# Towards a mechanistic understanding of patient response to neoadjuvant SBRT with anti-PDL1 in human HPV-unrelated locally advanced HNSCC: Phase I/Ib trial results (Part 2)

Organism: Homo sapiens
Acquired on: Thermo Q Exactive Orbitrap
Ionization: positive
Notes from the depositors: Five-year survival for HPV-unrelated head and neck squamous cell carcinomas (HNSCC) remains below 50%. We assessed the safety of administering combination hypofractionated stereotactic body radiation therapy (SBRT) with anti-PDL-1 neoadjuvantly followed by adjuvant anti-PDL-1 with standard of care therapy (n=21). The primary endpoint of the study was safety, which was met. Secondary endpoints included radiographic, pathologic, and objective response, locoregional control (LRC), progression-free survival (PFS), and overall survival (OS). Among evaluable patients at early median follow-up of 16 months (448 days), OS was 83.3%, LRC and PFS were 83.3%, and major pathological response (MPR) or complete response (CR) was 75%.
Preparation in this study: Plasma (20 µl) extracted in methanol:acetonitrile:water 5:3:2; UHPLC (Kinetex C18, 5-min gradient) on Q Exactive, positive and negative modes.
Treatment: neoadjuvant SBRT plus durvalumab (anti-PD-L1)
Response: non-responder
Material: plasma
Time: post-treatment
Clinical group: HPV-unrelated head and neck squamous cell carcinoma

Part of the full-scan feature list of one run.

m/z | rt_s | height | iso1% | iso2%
179.093 | 208 | 3.6e4 | - | -
724.258 | 208 | 2.4e4 | 36 | 62
643.292 | 208 | 2.1e4 | 33 | -
621.310 | 208 | 2.0e4 | 41 | -
666.368 | 208 | 1.7e4 | 43 | -
100.063 | 208 | 1.5e4 | - | -
71.060 | 208 | 1.2e4 | - | -
85.040 | 208 | 1.2e4 | - | -
98.071 | 208 | 8.6e3 | - | -
100.039 | 208 | 4.2e3 | - | -
111.522 | 209 | 3.6e3 | - | -
694.399 | 209 | 2.8e3 | - | -
91.505 | 209 | 2.8e3 | - | -
184.112 | 209 | 2.2e3 | - | -
195.123 | 209 | 2.5e3 | - | -
86.060 | 209 | 1.6e3 | - | -
122.071 | 210 | 1.8e4 | - | -
336.326 | 210 | 1.0e4 | 25 | -
138.066 | 210 | 9.9e3 | - | -
226.180 | 211 | 7.6e3 | - | -
111.522 | 211 | 5.5e3 | - | -
132.035 | 211 | 3.3e3 | - | -
125.084 | 211 | 2.8e3 | - | -
103.955 | 211 | 3.3e5 | - | -
105.953 | 211 | 1.4e5 | - | -
239.118 | 211 | 3.8e4 | - | -
136.022 | 211 | 2.3e4 | 8 | -
100.076 | 211 | 1.9e4 | - | -
158.998 | 211 | 1.7e4 | - | -
114.091 | 211 | 1.5e4 | - | -
136.112 | 211 | 1.5e4 | - | -
213.146 | 211 | 1.3e4 | - | -
370.354 | 211 | 8.5e3 | - | -
173.079 | 211 | 7.4e3 | - | -
122.924 | 211 | 7.2e3 | - | -
233.110 | 211 | 6.1e3 | - | -
128.107 | 211 | 5.2e3 | - | -
244.191 | 211 | 4.4e3 | - | -
369.428 | 211 | 4.0e3 | - | -
135.084 | 211 | 3.9e3 | - | -
199.180 | 211 | 3.4e3 | - | -
215.125 | 211 | 3.0e3 | - | -
226.035 | 211 | 3.0e3 | - | -
145.032 | 211 | 3.0e3 | - | -
172.956 | 211 | 2.9e3 | - | -
285.334 | 211 | 2.8e3 | - | -
240.232 | 211 | 2.7e3 | - | -
144.933 | 211 | 2.6e3 | - | -
184.133 | 211 | 2.6e3 | - | -
112.021 | 211 | 2.4e3 | - | -
178.159 | 211 | 2.3e3 | - | -
438.379 | 211 | 2.0e3 | - | -
230.140 | 211 | 1.9e3 | - | -
526.430 | 211 | 1.9e3 | - | -
252.196 | 211 | 1.8e3 | - | -
103.006 | 211 | 1.2e3 | - | -
84.057 | 212 | 7.1e3 | - | -
164.143 | 212 | 2.4e3 | - | -
172.133 | 212 | 2.4e3 | - | -
299.110 | 212 | 2.3e3 | - | -
139.050 | 212 | 1.8e3 | - | -
290.074 | 212 | 1.8e3 | - | -
224.988 | 213 | 2.5e3 | - | -
214.253 | 213 | 2.1e3 | - | -
252.174 | 213 | 2.0e3 | - | -
228.232 | 213 | 1.9e3 | - | -
558.295 | 213 | 2.5e3 | - | -
272.258 | 213 | 2.0e3 | - | -
254.190 | 213 | 1.7e3 | - | -
375.214 | 214 | 2.3e3 | - | -
135.117 | 214 | 2.2e3 | - | -
195.157 | 214 | 1.3e3 | - | -
568.427 | 214 | 1.4e4 | 47 | -
216.981 | 214 | 6.4e3 | - | -
551.424 | 214 | 4.2e3 | - | -
811.667 | 214 | 3.9e3 | - | -
706.537 | 214 | 3.0e3 | - | -
293.097 | 214 | 2.1e3 | - | -
167.101 | 214 | 2.0e3 | - | -
482.405 | 214 | 1.9e3 | - | -
783.068 | 214 | 1.6e3 | - | -
610.184 | 215 | 1.8e4 | 54 | 37
140.986 | 215 | 7.2e3 | - | -
136.062 | 215 | 3.7e3 | - | -
227.154 | 215 | 2.3e3 | - | -
135.003 | 215 | 1.5e3 | - | -
137.082 | 215 | 8.4e3 | - | -
862.624 | 215 | 8.1e3 | 52 | -
135.067 | 215 | 8.0e3 | - | -
724.525 | 215 | 7.5e3 | - | -
359.240 | 215 | 6.2e3 | - | -
752.557 | 215 | 5.3e3 | - | -
770.062 | 215 | 5.3e3 | - | -
155.154 | 215 | 4.5e3 | - | -
132.055 | 215 | 3.5e3 | - | -
176.953 | 215 | 3.3e3 | - | -
792.587 | 215 | 2.8e3 | - | -
192.138 | 215 | 2.7e3 | - | -
483.327 | 215 | 2.4e3 | - | -
762.589 | 215 | 2.3e3 | - | -
730.592 | 215 | 2.0e3 | - | -
727.564 | 215 | 2.0e3 | - | -
394.353 | 215 | 1.5e3 | - | -
81.045 | 216 | 8.9e4 | - | -
140.082 | 216 | 6.2e4 | - | -
99.055 | 216 | 4.1e4 | - | -
163.098 | 216 | 2.9e4 | - | -
122.071 | 216 | 2.6e4 | - | -
179.093 | 216 | 2.5e4 | - | -
100.063 | 216 | 2.3e4 | - | -
136.087 | 216 | 2.3e4 | - | -
85.040 | 216 | 1.8e4 | - | -
138.066 | 216 | 1.7e4 | - | -
161.082 | 216 | 1.7e4 | - | -
98.071 | 216 | 1.6e4 | - | -
120.056 | 216 | 9.8e3 | - | -
149.082 | 216 | 9.6e3 | - | -
148.087 | 216 | 8.7e3 | - | -
71.060 | 216 | 8.7e3 | - | -
152.082 | 216 | 8.5e3 | - | -
175.098 | 216 | 7.8e3 | - | -
135.079 | 216 | 7.7e3 | - | -
134.071 | 216 | 6.5e3 | - | -
200.093 | 216 | 5.9e3 | - | -
884.606 | 216 | 5.8e3 | 53 | -
150.103 | 216 | 3.5e3 | - | -
85.076 | 216 | 3.3e3 | - | -
94.052 | 216 | 2.8e3 | - | -
182.018 | 216 | 2.1e3 | - | -
133.063 | 216 | 2.0e3 | - | -
199.015 | 216 | 2.0e3 | - | -
184.069 | 216 | 1.8e3 | - | -
340.348 | 216 | 1.5e3 | - | -
174.957 | 216 | 8.5e3 | - | -
132.035 | 216 | 4.9e3 | - | -
814.687 | 216 | 3.1e3 | - | -
218.978 | 216 | 2.5e3 | - | -
157.988 | 216 | 2.5e3 | - | -
741.527 | 216 | 2.3e3 | - | -
836.608 | 216 | 2.0e3 | - | -
767.574 | 216 | 1.8e3 | - | -
367.991 | 216 | 1.8e3 | - | -
200.237 | 216 | 1.7e3 | - | -
216.986 | 216 | 1.4e3 | - | -
111.020 | 217 | 4.9e4 | - | -
111.522 | 217 | 5.9e3 | - | -
212.201 | 217 | 1.8e3 | - | -
536.165 | 217 | 2.7e4 | 50 | 37
557.094 | 217 | 1.4e4 | 43 | 38
766.536 | 217 | 4.1e3 | - | -
185.989 | 217 | 2.5e3 | - | -
284.910 | 217 | 2.3e3 | - | -
751.545 | 217 | 2.0e3 | - | -
112.519 | 217 | 2.0e3 | - | -
809.651 | 217 | 1.8e3 | - | -
114.066 | 217 | 1.7e3 | - | -
91.504 | 217 | 1.7e3 | - | -
188.978 | 217 | 1.6e3 | - | -
224.011 | 217 | 1.6e3 | - | -
215.983 | 218 | 1.4e4 | - | -
761.585 | 218 | 1.0e4 | - | -
217.979 | 218 | 6.9e3 | - | -
769.558 | 218 | 6.2e3 | - | -
740.522 | 218 | 3.7e3 | - | -
792.550 | 218 | 3.4e3 | 74 | -
195.993 | 218 | 2.6e3 | - | -
797.586 | 218 | 2.1e3 | - | -
734.565 | 218 | 2.1e3 | - | -
129.102 | 218 | 1.8e3 | - | -
198.017 | 218 | 1.7e3 | - | -
833.584 | 218 | 1.7e3 | - | -
793.557 | 218 | 4.7e3 | - | -
795.068 | 218 | 4.5e3 | 50 | -
569.340 | 218 | 3.0e3 | - | -
732.609 | 218 | 2.7e3 | - | -
443.333 | 218 | 2.5e3 | - | -
757.621 | 218 | 2.4e3 | - | -
172.103 | 218 | 1.9e3 | - | -
112.021 | 219 | 2.7e3 | - | -
130.533 | 219 | 2.3e3 | - | -
93.057 | 219 | 1.8e3 | - | -
772.525 | 219 | 2.4e3 | - | -
103.095 | 219 | 1.5e3 | - | -
81.045 | 220 | 1.7e5 | - | -
140.082 | 220 | 1.0e5 | - | -
113.071 | 220 | 1.0e5 | 5 | -
99.055 | 220 | 5.9e4 | - | -
179.093 | 220 | 3.7e4 | - | -
98.071 | 220 | 2.3e4 | - | -
71.060 | 220 | 2.0e4 | - | -
136.087 | 220 | 2.0e4 | - | -
152.082 | 220 | 1.1e4 | - | -
149.082 | 220 | 8.4e3 | - | -
76.039 | 220 | 4.1e3 | - | -
219.976 | 220 | 2.7e3 | - | -
86.060 | 220 | 1.6e3 | - | -
85.067 | 220 | 1.3e3 | - | -
82.945 | 221 | 8.1e4 | - | -
256.152 | 221 | 1.6e3 | - | -
163.001 | 221 | 6.7e3 | - | -
